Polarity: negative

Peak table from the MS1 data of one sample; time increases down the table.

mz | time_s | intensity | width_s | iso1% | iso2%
317.762 | 425 | 1.3e1 | 8 | - | -
246.926 | 426 | 2.1e1 | 8 | - | -
490.763 | 426 | 1.9e1 | 8 | - | -
314.769 | 426 | 1.6e1 | 9 | - | -
528.680 | 426 | 1.4e1 | 11 | - | -
619.139 | 426 | 1.3e1 | 15 | - | -
180.934 | 426 | 1.0e1 | 7 | - | -
244.849 | 428 | 2.7e1 | 7 | - | -
318.745 | 428 | 2.2e1 | 8 | - | -
405.693 | 428 | 1.0e1 | 7 | - | -
102.964 | 428 | 1.0e1 | 8 | - | -
474.712 | 428 | 9.9e0 | 7 | - | -
242.855 | 429 | 3.0e1 | 11 | - | -
236.861 | 429 | 1.6e1 | 14 | - | -
412.738 | 429 | 1.5e1 | 13 | - | -
549.723 | 429 | 1.4e1 | 12 | - | -
220.821 | 430 | 2.9e1 | 7 | - | -
327.212 | 430 | 2.2e1 | 6 | - | -
234.862 | 430 | 1.7e1 | 6 | - | -
188.883 | 430 | 1.6e1 | 10 | - | -
129.932 | 430 | 9.1e0 | 5 | - | -
166.884 | 431 | 1.8e1 | 17 | - | -
356.720 | 432 | 2.1e1 | 9 | - | -
246.928 | 432 | 2.0e1 | 7 | - | -
831.310 | 434 | 1.9e1 | 5 | - | -
101.966 | 434 | 1.9e1 | 11 | - | -
243.850 | 435 | 3.0e1 | 10 | - | -
148.899 | 435 | 2.7e1 | 18 | - | -
496.718 | 435 | 1.7e1 | 15 | - | -
174.890 | 435 | 1.4e1 | 15 | - | -
148.895 | 436 | 3.1e1 | 17 | - | -
188.879 | 436 | 1.9e1 | 17 | - | -
490.768 | 436 | 1.5e1 | 10 | - | -
189.877 | 436 | 1.2e1 | 9 | - | -
745.487 | 436 | 1.1e1 | 13 | - | -
335.787 | 437 | 1.2e1 | 11 | - | -
362.707 | 438 | 2.9e1 | 5 | - | -
244.851 | 438 | 2.9e1 | 10 | - | -
363.705 | 438 | 2.5e1 | 8 | - | -
340.854 | 438 | 2.0e1 | 8 | - | -
448.668 | 438 | 1.8e1 | 11 | - | -
538.710 | 438 | 1.4e1 | 6 | - | -
594.574 | 438 | 1.4e1 | 13 | - | -
301.775 | 439 | 3.6e1 | 13 | - | -
248.928 | 439 | 2.7e1 | 12 | - | -
621.138 | 439 | 2.1e1 | 8 | - | -
217.820 | 439 | 1.8e1 | 4 | - | -
158.933 | 439 | 1.4e1 | 5 | - | -
123.965 | 439 | 9.1e0 | 15 | - | -
613.274 | 440 | 2.8e1 | 9 | - | -
214.823 | 440 | 1.9e1 | 7 | - | -
187.881 | 440 | 1.8e1 | 7 | - | -
258.819 | 440 | 1.6e1 | 5 | - | -
174.856 | 440 | 1.6e1 | 8 | - | -
298.790 | 443 | 3.3e1 | 11 | - | -
220.822 | 443 | 3.0e1 | 21 | - | -
248.849 | 443 | 1.3e1 | 14 | - | -
637.576 | 443 | 1.2e1 | 6 | - | -
247.931 | 443 | 1.0e1 | 7 | - | -
278.768 | 444 | 1.1e1 | 9 | - | -
242.854 | 445 | 3.5e1 | 8 | - | -
102.935 | 445 | 2.8e1 | 4 | - | -
145.892 | 445 | 2.5e1 | 29 | - | -
142.888 | 445 | 2.3e1 | 16 | - | -
621.152 | 445 | 1.6e1 | 8 | - | -
531.707 | 446 | 1.9e1 | 14 | - | -
533.711 | 446 | 1.7e1 | 5 | - | -
377.701 | 446 | 1.0e1 | 12 | - | -
189.882 | 446 | 9.6e0 | 11 | - | -
429.786 | 447 | 2.5e1 | 12 | - | -
322.747 | 447 | 1.8e1 | 5 | - | -
214.825 | 447 | 1.4e1 | 11 | - | -
511.602 | 447 | 1.1e1 | 8 | - | -
117.926 | 448 | 1.0e1 | 8 | - | -
299.781 | 449 | 2.9e1 | 14 | - | -
190.882 | 449 | 2.9e1 | 9 | - | -
186.883 | 449 | 1.1e1 | 11 | - | -
264.810 | 450 | 1.6e1 | 11 | - | -
261.811 | 450 | 1.4e1 | 8 | - | -
488.656 | 450 | 1.3e1 | 12 | - | -
556.667 | 450 | 1.3e1 | 7 | - | -
200.885 | 451 | 2.9e1 | 16 | - | -
250.934 | 451 | 2.1e1 | 14 | - | -
204.883 | 451 | 1.4e1 | 17 | - | -
178.844 | 451 | 1.1e1 | 7 | - | -
553.620 | 451 | 9.5e0 | 9 | - | -
365.709 | 452 | 2.9e1 | 10 | - | -
218.827 | 452 | 2.5e1 | 14 | - | -
238.858 | 453 | 2.5e1 | 8 | - | -
248.931 | 453 | 2.5e1 | 11 | - | -
429.792 | 453 | 2.1e1 | 15 | - | -
218.823 | 453 | 1.9e1 | 6 | - | -
324.744 | 453 | 1.6e1 | 11 | - | -
644.606 | 453 | 1.3e1 | 7 | - | -
102.934 | 454 | 2.6e1 | 6 | - | -
320.737 | 454 | 1.5e1 | 6 | - | -
104.925 | 454 | 1.2e1 | 15 | - | -
145.896 | 455 | 1.9e1 | 10 | - | -
554.618 | 455 | 1.5e1 | 10 | - | -
307.776 | 456 | 3.7e1 | 14 | - | -
342.841 | 456 | 3.2e1 | 11 | - | -
202.886 | 456 | 2.9e1 | 19 | - | -
190.884 | 456 | 2.7e1 | 8 | - | -
481.697 | 456 | 1.0e1 | 6 | - | -
340.852 | 457 | 3.7e1 | 8 | - | -
362.711 | 457 | 3.5e1 | 16 | - | -
244.854 | 457 | 2.7e1 | 6 | - | -
317.748 | 457 | 1.1e1 | 7 | - | -
219.822 | 458 | 1.7e1 | 23 | - | -
319.746 | 458 | 1.6e1 | 11 | - | -
448.667 | 459 | 1.7e1 | 7 | - | -
187.879 | 459 | 1.5e1 | 11 | - | -
301.779 | 460 | 3.2e1 | 16 | - | -
494.709 | 460 | 2.1e1 | 9 | - | -
490.764 | 460 | 1.4e1 | 11 | - | -
117.923 | 460 | 1.3e1 | 7 | - | -
242.805 | 460 | 8.9e0 | 14 | - | -
246.852 | 461 | 2.8e1 | 21 | - | -
142.893 | 461 | 2.6e1 | 15 | - | -
102.932 | 462 | 2.7e1 | 8 | - | -
309.779 | 463 | 2.2e1 | 14 | - | -
401.791 | 463 | 2.1e1 | 7 | - | -
367.731 | 463 | 1.7e1 | 4 | - | -
525.675 | 463 | 1.5e1 | 8 | - | -
188.880 | 464 | 2.2e1 | 9 | - | -
163.884 | 464 | 1.9e1 | 42 | - | -
364.715 | 464 | 1.8e1 | 14 | - | -
184.882 | 464 | 1.6e1 | 31 | - | -
643.592 | 464 | 8.1e0 | 7 | - | -
296.784 | 465 | 2.9e1 | 7 | - | -
318.747 | 465 | 2.3e1 | 6 | - | -
404.707 | 465 | 1.5e1 | 10 | - | -
457.776 | 465 | 1.4e1 | 8 | - | -
503.720 | 465 | 1.3e1 | 12 | - | -
136.891 | 465 | 1.0e1 | 11 | - | -
613.266 | 466 | 1.7e1 | 13 | - | -
361.705 | 466 | 1.7e1 | 5 | - | -
552.623 | 466 | 9.1e0 | 10 | - | -
190.882 | 468 | 3.3e1 | 18 | - | -
184.886 | 468 | 1.9e1 | 16 | - | -
166.888 | 468 | 1.8e1 | 8 | - | -
101.964 | 468 | 1.7e1 | 32 | - | -
488.775 | 468 | 1.3e1 | 10 | - | -
527.237 | 468 | 1.1e1 | 10 | - | -
246.932 | 469 | 1.6e1 | 11 | - | -
531.697 | 470 | 2.6e1 | 14 | - | -
248.932 | 471 | 2.6e1 | 8 | - | -
137.005 | 471 | 2.5e1 | 8 | - | -
259.817 | 471 | 2.1e1 | 10 | - | -
243.857 | 471 | 2.0e1 | 6 | - | -
214.826 | 471 | 1.8e1 | 10 | - | -
505.696 | 471 | 1.1e1 | 6 | - | -
405.686 | 471 | 1.0e1 | 7 | - | -
340.849 | 472 | 2.6e1 | 5 | - | -
102.934 | 472 | 2.3e1 | 16 | - | -
163.885 | 472 | 2.1e1 | 8 | - | -
296.791 | 472 | 2.1e1 | 9 | - | -
240.859 | 473 | 3.6e1 | 16 | - | -
270.854 | 473 | 2.7e1 | 6 | - | -
429.795 | 473 | 2.4e1 | 7 | - | -
200.882 | 473 | 2.2e1 | 9 | - | -
444.701 | 473 | 2.1e1 | 11 | - | -
401.800 | 473 | 2.1e1 | 7 | - | -
449.712 | 473 | 1.1e1 | 8 | - | -
605.647 | 473 | 1.1e1 | 6 | - | -
186.884 | 473 | 1.1e1 | 8 | - | -
310.774 | 474 | 3.4e1 | 24 | - | -
238.859 | 474 | 1.8e1 | 11 | - | -
626.617 | 474 | 1.2e1 | 12 | - | -
533.701 | 475 | 2.1e1 | 11 | - | -
300.861 | 475 | 1.0e1 | 9 | - | -
142.889 | 476 | 2.5e1 | 14 | - | -
344.849 | 477 | 2.4e1 | 11 | - | -
115.917 | 477 | 2.3e1 | 58 | - | -
166.884 | 477 | 2.0e1 | 10 | - | -
250.931 | 477 | 1.9e1 | 17 | - | -
217.818 | 477 | 1.8e1 | 13 | - | -
192.876 | 477 | 1.1e1 | 9 | - | -
143.893 | 479 | 3.6e1 | 28 | - | -
301.775 | 479 | 3.1e1 | 15 | - | -
366.715 | 479 | 2.7e1 | 14 | - | -
357.712 | 479 | 1.1e1 | 7 | - | -
247.807 | 479 | 1.1e1 | 9 | - | -
322.754 | 480 | 2.2e1 | 6 | - | -
102.963 | 480 | 1.4e1 | 6 | - | -
264.814 | 480 | 1.2e1 | 13 | - | -
604.586 | 480 | 1.0e1 | 8 | - | -
429.779 | 481 | 2.7e1 | 19 | - | -
102.930 | 481 | 2.2e1 | 27 | - | -
490.667 | 481 | 1.4e1 | 9 | - | -
527.672 | 482 | 1.4e1 | 9 | - | -
462.639 | 482 | 1.1e1 | 5 | - | -
320.745 | 483 | 2.5e1 | 24 | - | -
418.768 | 483 | 2.4e1 | 12 | - | -
340.852 | 483 | 2.1e1 | 10 | - | -
319.746 | 483 | 1.6e1 | 12 | - | -
420.772 | 483 | 1.4e1 | 12 | - | -
401.792 | 484 | 2.2e1 | 12 | - | -
174.856 | 484 | 1.8e1 | 35 | - | -
649.611 | 484 | 1.5e1 | 9 | - | -
